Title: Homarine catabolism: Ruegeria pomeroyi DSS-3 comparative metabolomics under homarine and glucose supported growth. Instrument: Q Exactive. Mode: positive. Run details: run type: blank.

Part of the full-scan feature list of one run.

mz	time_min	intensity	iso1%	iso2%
181.011	9.73	4.5e4	-	-
183.996	9.73	3.1e4	-	-
215.088	9.73	1.9e4	-	-
523.561	9.73	1.9e4	-	-
217.089	9.73	1.8e4	-	-
474.552	9.74	3.5e4	-	-
550.562	9.74	3.2e4	-	-
666.055	9.74	3.2e4	-	-
613.052	9.74	2.2e4	-	-
193.134	9.74	2.0e4	-	-
741.565	9.74	1.9e4	-	-
313.176	9.74	1.7e4	-	-
138.091	9.76	7.5e4	-	-
234.185	9.76	2.1e4	-	-
869.079	9.76	1.6e4	-	-
93.022	9.78	1.1e5	-	-
156.984	9.79	6.6e4	-	-
60.067	9.79	2.7e4	-	-
192.175	9.79	1.8e4	-	-
141.006	9.79	1.7e4	-	-
99.092	9.79	1.6e4	-	-
100.087	9.81	2.3e4	-	-
198.011	9.82	9.9e4	-	-
157.170	9.82	2.9e4	-	-
179.126	9.82	2.3e4	-	-
127.050	9.82	1.8e4	-	-
168.123	9.82	1.7e4	-	-
106.053	9.84	3.9e4	-	-
93.022	9.85	1.0e5	-	-
156.138	9.85	1.5e4	-	-
95.019	9.87	4.5e4	-	-
313.983	9.89	5.3e4	-	-
200.008	9.89	4.0e4	-	-
154.086	9.89	1.7e4	-	-
182.118	9.89	1.6e4	-	-
121.089	9.89	1.5e4	-	-
183.102	9.89	1.4e4	-	-
73.077	9.90	8.0e4	-	-
87.092	9.90	3.2e4	-	-
209.043	9.90	3.1e4	-	-
